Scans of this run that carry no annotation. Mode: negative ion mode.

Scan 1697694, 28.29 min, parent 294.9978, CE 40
107.1156, 5
128.9895, 54
129.9912, 5
140.9962, 98
143.1141, 9
146.0277, 8
154.1913, 6
156.0889, 6
164.9993, 100
166.0111, 6
200.9675, 8
208.1525, 6
228.0696, 6
235.7890, 9
235.9973, 5
260.7559, 14
264.8987, 8
274.9053, 8

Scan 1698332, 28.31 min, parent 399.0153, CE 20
127.0039, 7
130.9125, 7
142.9913, 39
147.8652, 7
160.0672, 7
170.0763, 6
233.9189, 11
234.9835, 68
244.9813, 41
262.9943, 60
301.9244, 100
309.7044, 10
310.2921, 14
318.9832, 99
336.7065, 8
351.4358, 18
375.8562, 8
382.3751, 7

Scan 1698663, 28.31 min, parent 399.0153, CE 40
108.9882, 46
128.9232, 7
145.0072, 78
173.0011, 100
178.0664, 9
190.9912, 29
197.0346, 8
223.0154, 7
229.0052, 29
268.1231, 10
271.9919, 85
280.8806, 8
327.7335, 8
333.0228, 11
344.2258, 9
346.8746, 7
357.8448, 11
373.4474, 8

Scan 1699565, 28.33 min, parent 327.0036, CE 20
136.1801, 5
148.8138, 10
161.1422, 6
168.2089, 6
174.1956, 33
179.8570, 5
191.0387, 5
193.8699, 5
202.8002, 10
206.9554, 4
218.7783, 5
220.8711, 10
240.9861, 100
241.8927, 4
288.0991, 18
292.0070, 4
309.3007, 6
315.2231, 10

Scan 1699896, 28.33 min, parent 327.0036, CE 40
106.9934, 100
116.0416, 10
131.8569, 8
136.8741, 8
183.9694, 51
188.8299, 10
191.8180, 8
196.1128, 12
227.1412, 29
235.9225, 11
238.2200, 12
245.2405, 12
261.0929, 8
262.7640, 7
264.9607, 46
266.0259, 7
321.7565, 17
325.0846, 7

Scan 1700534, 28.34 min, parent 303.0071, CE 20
100.9007, 5
150.8608, 26
155.9939, 5
180.9930, 39
195.9571, 5
200.9527, 15
205.1707, 6
216.9801, 12
219.0036, 97
229.1630, 5
234.9913, 100
256.7232, 5
267.7071, 7
269.1482, 6
273.1959, 6
275.7349, 99
275.8111, 5
301.0057, 27

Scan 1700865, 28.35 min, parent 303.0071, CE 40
109.9771, 6
116.9956, 100
119.1026, 13
124.8527, 45
128.9967, 43
132.9611, 11
138.1829, 8
145.8387, 13
165.1129, 38
185.0085, 7
192.0781, 10
196.2259, 30
203.1023, 28
222.9946, 28
229.1367, 9
240.2090, 20
260.9862, 10
268.9598, 7

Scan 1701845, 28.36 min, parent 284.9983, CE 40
101.0894, 9
110.9967, 17
114.8611, 6
122.0920, 5
126.8433, 5
130.1538, 7
173.8971, 14
178.9150, 16
190.0885, 4
216.9872, 5
219.7925, 7
237.1202, 6
237.9830, 5
238.1793, 100
238.2298, 9
247.9211, 5
252.0769, 11
281.2186, 6

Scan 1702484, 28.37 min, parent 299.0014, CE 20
116.9979, 96
142.0347, 7
145.8790, 10
155.0111, 53
166.9894, 63
167.0041, 21
195.8792, 12
216.9309, 12
244.9357, 30
251.7147, 12
257.9006, 9
258.9892, 100
260.2733, 9
260.9752, 69
261.0015, 13
273.9607, 7
278.9792, 38
284.3371, 9

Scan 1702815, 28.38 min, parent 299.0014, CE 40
116.9952, 70
122.9656, 4
134.1095, 4
155.1786, 5
186.0453, 7
210.1578, 6
218.9844, 100
219.0766, 4
229.1367, 4
231.8550, 4
236.8901, 4
243.1380, 4
243.2589, 4
246.9094, 4
251.1669, 4
262.2736, 15
271.0261, 4
292.8394, 4

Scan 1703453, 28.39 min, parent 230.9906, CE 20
104.8963, 18
121.0685, 13
121.9691, 17
134.9327, 12
148.9368, 12
155.0140, 100
155.0357, 15
160.1331, 13
170.0672, 36
175.1832, 19
176.1370, 12
182.0410, 11
186.9284, 20
187.9613, 12
190.1028, 9
203.8164, 11
221.2536, 13
225.9690, 9

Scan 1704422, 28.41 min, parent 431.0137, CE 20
152.9970, 28
164.9968, 61
177.0749, 8
187.9185, 9
192.9850, 10
214.0575, 7
235.8099, 8
238.9930, 100
251.1063, 11
267.0070, 64
269.8804, 52
297.9663, 9
315.0565, 17
324.0744, 7
331.2487, 14
331.6993, 37
336.3365, 21
371.0542, 38

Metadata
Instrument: Agilent 6560 Ion Mobility
Run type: pooled QC
Method: negative mode, DDA, reversed phase lipidomics
This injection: material: Kidney; chromatography: Reversed phase; Thermo Hypersil GOLD aQ (100 x 2.1mm,1.9um)
Study: Hypertonic stress promotes intracellular lipid accumulation via glutamine anaplerosis
